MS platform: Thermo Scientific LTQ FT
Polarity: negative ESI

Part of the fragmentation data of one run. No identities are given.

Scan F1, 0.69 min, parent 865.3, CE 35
668.2 100
710.0 59
524.8 33
669.2 23
465.1 18
506.8 16
818.2 13
710.9 9
507.8 6
262.1 6
727.9 5
321.8 5
626.1 5

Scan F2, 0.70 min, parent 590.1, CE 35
522.8 100
207.1 40
449.0 39
304.1 35
531.8 31
544.7 22
521.8 19
543.0 18
520.5 16
545.5 11
543.9 11
570.6 9
496.9 9
533.2 7
449.9 6
462.5 6
331.0 5
305.3 4

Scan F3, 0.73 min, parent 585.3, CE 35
367.2 100
409.2 23
368.3 18
538.8 14
537.7 12
516.9 12
539.8 10
518.6 8
566.9 7
421.2 7
540.6 7
235.2 7
565.6 7
349.1 5

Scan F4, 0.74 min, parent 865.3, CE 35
668.0 100
710.1 52
524.8 32
506.9 30
669.2 27
321.8 12
818.4 12
711.0 11
608.2 7
625.8 6
465.0 6
817.1 5
728.5 4
709.5 4
422.8 4

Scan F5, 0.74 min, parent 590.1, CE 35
522.8 100
448.8 67
207.0 49
531.8 39
304.0 39
522.1 36
543.8 34
544.7 30
449.9 26
542.7 21
532.8 19
520.7 18
570.4 11
519.7 10
571.7 9
305.1 7
462.6 6
452.9 6

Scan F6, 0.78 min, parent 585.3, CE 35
367.1 100
368.2 29
409.1 20
516.7 18
539.8 14
518.0 12
518.8 11
516.0 9
410.2 9
538.6 9
235.1 8
421.2 7
537.5 6
349.0 5
217.2 4
364.5 4

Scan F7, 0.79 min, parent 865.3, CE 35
668.1 100
710.0 85
506.9 33
669.1 28
711.0 27
524.7 26
465.1 12
819.5 9
817.8 9
525.8 8
728.0 7
507.9 6
608.0 6
659.2 5
322.1 4
846.2 4

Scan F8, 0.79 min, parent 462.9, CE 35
404.9 100
416.0 20
404.0 16
405.9 14
394.9 14
416.9 11
372.1 10
417.9 9
369.9 7
393.8 6
219.0 6
444.8 5
349.0 5
221.0 5
395.9 4

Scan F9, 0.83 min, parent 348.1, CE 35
304.0 100
207.0 99
290.9 62
305.0 10
278.9 8
208.1 4

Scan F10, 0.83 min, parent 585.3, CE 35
367.3 100
409.2 41
516.6 20
368.2 18
538.9 16
349.3 15
539.9 13
235.1 12
537.9 11
421.3 9
448.5 9
410.2 9
517.8 8
540.7 7
565.9 5
518.8 5

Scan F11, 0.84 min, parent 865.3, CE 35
668.1 100
710.0 75
669.1 28
524.8 20
711.0 16
507.1 15
465.2 12
526.0 11
626.3 11
608.3 7
817.0 6
321.9 5
796.2 5
846.9 5
508.0 4
727.1 4
261.9 4
819.6 4

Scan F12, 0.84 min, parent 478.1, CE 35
388.0 100
291.0 69
431.9 56
420.7 35
433.0 26
408.7 20
389.0 20
348.9 18
336.9 13
409.8 11
430.7 11
410.9 8
292.0 7
458.8 7
358.0 6
316.9 4

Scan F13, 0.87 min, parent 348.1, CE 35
206.9 100
304.0 87
290.9 57
278.9 7
305.0 6

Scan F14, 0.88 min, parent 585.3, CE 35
367.2 100
409.1 24
368.3 12
538.8 11
539.8 11
537.9 10
235.2 8
517.0 8
349.1 6
565.9 6
566.8 6
410.2 6
495.5 5
540.7 5
448.8 4
500.7 4
561.8 4

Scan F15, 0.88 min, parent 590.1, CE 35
522.8 100
304.1 68
531.9 65
448.9 56
207.0 41
520.6 34
522.0 32
450.0 21
545.0 19
542.8 18
543.9 15
532.9 15
208.2 12
305.0 10
496.8 10
452.7 9
542.1 9
464.9 7

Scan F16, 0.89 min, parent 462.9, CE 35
404.8 100
415.9 20
405.9 19
394.8 16
404.0 14
372.0 13
416.9 10
418.1 7
219.0 7
349.0 6
220.9 5
275.1 5
444.6 4

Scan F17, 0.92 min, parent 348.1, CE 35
304.0 100
207.0 96
290.8 59
278.9 6
305.0 5

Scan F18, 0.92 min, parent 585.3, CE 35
367.2 100
409.2 25
368.2 15
516.6 12
539.7 12
421.1 9
235.2 9
537.7 9
410.2 7
349.2 7
517.7 7
537.1 6
464.8 5
538.8 5
567.6 5

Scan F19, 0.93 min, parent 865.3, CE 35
668.2 100
710.1 85
524.9 22
669.1 19
465.2 18
711.1 17
507.0 16
817.8 11
727.4 8
818.6 7
797.5 5
321.8 5
819.9 5
625.4 4

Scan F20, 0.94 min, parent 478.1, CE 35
388.0 100
431.9 64
291.0 52
420.7 36
408.7 21
389.0 20
409.7 19
432.9 17
430.7 14
348.9 11
410.9 10
291.9 9
458.8 7
336.9 5
460.9 5
358.1 4
288.1 4
418.8 4

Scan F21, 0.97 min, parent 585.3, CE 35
367.2 100
516.8 24
539.8 15
538.0 14
538.8 13
368.2 12
409.2 11
518.8 8
235.2 7
515.9 7
363.0 6
568.6 5
349.0 4
410.1 4

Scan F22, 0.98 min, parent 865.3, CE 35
668.0 100
710.0 79
506.9 32
669.1 30
711.0 29
524.9 24
465.1 19
817.4 12
818.6 10
819.5 8
321.8 5
608.3 5
625.6 5
525.6 5

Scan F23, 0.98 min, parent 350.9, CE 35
292.8 100
290.8 43
292.1 18
306.0 17
209.0 15
305.0 9
293.9 8
208.1 7
295.0 6
322.9 5
207.1 4

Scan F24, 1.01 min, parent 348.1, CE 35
304.0 100
207.0 97
290.8 62
278.9 8
305.0 6

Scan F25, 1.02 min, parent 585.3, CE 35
367.1 100
368.1 19
516.7 18
409.2 17
539.8 16
538.8 13
235.0 10
410.2 10
537.7 9
518.7 7
517.7 7
349.2 6
421.2 6
567.7 6
526.7 5
515.6 5
540.7 5

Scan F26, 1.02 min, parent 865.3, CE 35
668.0 100
710.0 63
669.1 32
506.9 26
465.0 21
524.9 17
711.1 16
507.9 10
817.9 10
817.0 8
525.9 7
819.1 7
422.7 7
795.1 6
524.2 6
322.0 6
796.9 5
608.4 5

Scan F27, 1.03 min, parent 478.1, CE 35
388.0 100
431.9 68
291.0 65
420.8 41
409.9 22
348.9 21
389.0 19
408.8 18
432.8 18
430.7 14
358.0 11
386.0 7
410.9 7
433.8 6
336.9 5
292.0 5
434.8 5
419.0 4

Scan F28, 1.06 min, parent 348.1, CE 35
207.0 100
304.0 93
290.9 59
278.9 7
305.1 7
303.1 5

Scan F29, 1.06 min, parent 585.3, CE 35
367.2 100
409.1 21
368.3 17
537.7 14
516.8 13
539.6 12
235.2 10
515.9 9
517.7 7
421.1 7
538.8 6
518.8 6
410.2 5
540.6 5
493.9 5
443.7 5

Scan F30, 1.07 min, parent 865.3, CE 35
668.1 100
710.1 60
524.7 25
669.2 22
507.0 20
711.1 10
465.2 8
507.9 8
818.6 7
608.4 7
817.4 5
625.7 5
525.8 4
322.0 4

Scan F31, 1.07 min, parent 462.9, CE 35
404.8 100
415.8 19
405.8 17
394.8 14
416.8 11
403.8 10
372.0 10
220.9 8
348.8 6
218.9 5

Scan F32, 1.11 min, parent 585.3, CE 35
367.1 100
516.8 14
409.2 12
539.6 12
538.7 9
537.8 8
235.2 8
368.3 8
515.8 5
540.3 5
349.3 4
421.0 4

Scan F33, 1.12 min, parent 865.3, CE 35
668.1 100
710.0 75
669.1 36
711.0 29
524.8 29
506.8 28
465.0 20
818.7 18
727.8 12
819.7 11
817.4 9
321.8 9
797.7 7
507.8 7
625.8 6
728.7 5

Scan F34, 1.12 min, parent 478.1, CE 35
388.0 100
431.9 65
291.0 63
420.7 37
432.9 28
389.1 24
409.7 20
408.7 19
430.8 15
348.8 14
410.6 11
358.1 9
336.7 9
291.9 8
433.9 5
342.8 4
288.0 4

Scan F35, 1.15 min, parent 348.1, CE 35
304.0 100
207.0 97
290.8 56
279.0 7
305.0 4

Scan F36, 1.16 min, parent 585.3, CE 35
367.2 100
409.2 24
516.7 20
539.8 19
368.2 17
515.9 10
235.2 9
538.7 8
517.7 7
519.0 6
421.1 6
537.7 6
340.9 6
349.1 5
410.2 5

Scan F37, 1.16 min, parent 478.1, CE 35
388.0 100
291.0 67
431.9 61
420.8 37
408.7 27
389.1 26
409.8 19
430.7 13
433.0 13
348.9 11
292.0 10
410.8 9
337.0 9
458.7 7
386.1 6
358.1 5
433.9 5

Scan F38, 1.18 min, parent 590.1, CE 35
522.9 100
207.1 60
531.9 58
304.0 56
448.9 55
522.1 40
543.6 33
542.7 25
544.7 25
520.8 25
541.8 20
305.1 19
462.8 13
533.0 12
449.8 12
519.8 11
572.7 10
452.8 8

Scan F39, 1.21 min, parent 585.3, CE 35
367.2 100
516.7 27
409.3 22
539.9 19
368.3 18
537.7 17
538.7 14
515.5 10
517.8 10
235.2 9
421.2 8
526.9 7
540.7 6
349.2 6
495.3 6
495.9 5
217.0 5
448.7 4

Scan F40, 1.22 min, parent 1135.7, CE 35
1041.4 100
857.3 64
631.1 37
858.3 28
1081.8 21
1040.7 17
1081.2 14
632.2 13
1082.5 12
1088.6 10
1050.9 7
1028.8 6
1101.5 4

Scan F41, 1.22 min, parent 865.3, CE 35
668.1 100
710.0 65
506.9 31
669.1 26
524.8 22
321.8 16
711.1 15
465.2 11
608.2 7
818.7 7
422.7 5
625.9 4
727.7 4
728.4 4

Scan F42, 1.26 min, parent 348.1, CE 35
304.1 100
207.0 99
290.9 59
279.0 7
305.1 5

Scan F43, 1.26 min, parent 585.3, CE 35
367.1 100
409.2 25
235.1 20
539.7 20
538.6 16
349.2 14
368.2 13
516.8 13
537.8 9
410.2 8
448.1 6
421.2 6
364.9 6
517.8 5
363.9 5
515.7 5
565.9 4

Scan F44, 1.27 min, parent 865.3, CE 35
668.0 100
709.9 75
669.0 36
524.8 29
507.0 28
710.8 14
817.0 9
465.1 9
322.0 5
818.6 5
728.3 5

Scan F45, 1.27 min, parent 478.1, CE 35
388.0 100
291.0 80
431.9 78
420.7 43
408.7 32
432.8 27
389.0 26
409.8 19
430.8 12
340.9 11
349.0 11
410.7 10
288.0 10
336.8 6
354.1 6
418.9 6
458.9 5
291.9 5

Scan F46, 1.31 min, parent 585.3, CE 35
367.2 100
409.2 24
368.3 21
539.8 13
516.9 13
515.9 10
538.9 10
235.2 8
540.8 7
421.1 6
518.3 5
565.6 5
537.8 5

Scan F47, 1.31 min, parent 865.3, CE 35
668.1 100
709.9 76
507.1 33
669.1 32
524.8 27
711.0 25
465.1 19
819.2 12
322.0 12
818.2 10
466.1 9
832.5 5
422.5 4
797.5 4
779.4 4

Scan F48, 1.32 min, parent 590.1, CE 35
522.9 100
532.1 56
304.0 54
448.9 51
543.8 40
542.7 34
207.1 34
522.0 30
544.7 24
520.7 20
519.9 18
450.0 18
305.2 17
462.9 12
532.9 12
570.8 10
541.9 10
545.5 8

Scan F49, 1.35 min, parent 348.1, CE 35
304.0 100
207.0 97
290.9 59
279.0 8
305.0 6

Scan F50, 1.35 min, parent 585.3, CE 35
367.2 100
409.2 30
368.3 20
539.8 12
526.9 12
515.8 10
235.2 10
518.6 9
516.8 8
537.8 8
538.8 7
349.1 6
421.3 4

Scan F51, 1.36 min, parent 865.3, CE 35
668.1 100
709.9 49
669.0 31
525.0 26
710.9 20
506.9 20
465.1 11
727.8 10
817.5 10
796.8 7
321.7 7
819.1 6
507.8 5
797.5 5
780.3 5
842.0 5
796.1 5

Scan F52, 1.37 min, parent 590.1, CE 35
522.8 100
304.1 64
448.9 49
531.9 39
207.1 29
542.7 28
543.8 26
544.8 26
521.9 23
520.8 22
532.8 18
570.7 13
572.9 12
462.9 12
496.6 11
305.2 9
545.9 9
519.9 9

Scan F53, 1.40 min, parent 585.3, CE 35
367.2 100
368.2 21
409.2 19
539.8 17
538.0 16
516.9 16
235.2 11
518.7 9
538.7 8
410.2 8
421.1 8
515.6 7
349.2 7
565.6 6
517.7 6
448.9 5
526.8 5
567.6 4

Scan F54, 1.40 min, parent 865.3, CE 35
710.0 100
668.1 98
669.2 45
506.9 33
524.9 22
711.1 14
625.7 12
465.1 11
817.8 9
817.1 8
727.8 6
608.2 5
818.8 5
321.6 5

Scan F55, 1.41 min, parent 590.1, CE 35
522.9 100
448.9 78
531.9 66
207.0 58
522.1 57
304.1 48
544.9 40
542.8 31
520.8 29
462.9 24
543.8 22
449.8 17
570.8 13
533.1 12
496.8 12
519.9 8
454.5 8
305.0 8

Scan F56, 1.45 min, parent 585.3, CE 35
367.2 100
409.1 34
368.2 28
516.8 20
538.9 17
235.2 16
539.7 13
526.8 11
518.1 10
538.0 9
421.1 8
365.0 7
515.7 5
565.7 5
449.8 5
410.3 4
540.8 4

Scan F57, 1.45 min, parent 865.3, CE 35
668.1 100
710.0 83
669.2 33
711.0 30
524.8 29
506.9 20
465.2 10
817.7 9
818.8 7
608.1 6
525.5 6
322.0 5
422.6 5
787.1 5

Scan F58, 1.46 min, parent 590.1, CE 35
522.9 100
304.0 80
448.8 58
531.8 56
207.0 50
520.6 48
544.6 34
522.0 32
542.8 32
543.7 32
533.0 24
541.8 15
305.0 11
462.9 10
207.9 9
369.4 8
331.1 6
545.6 5

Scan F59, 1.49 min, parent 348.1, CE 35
304.0 100
207.0 91
290.8 55
305.2 6
279.0 5
208.1 5

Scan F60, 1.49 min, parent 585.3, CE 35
367.2 100
516.8 21
409.3 19
368.2 18
539.7 10
235.1 9
538.3 9
539.1 7
515.9 7
349.0 7
517.7 5
410.1 5
421.2 4
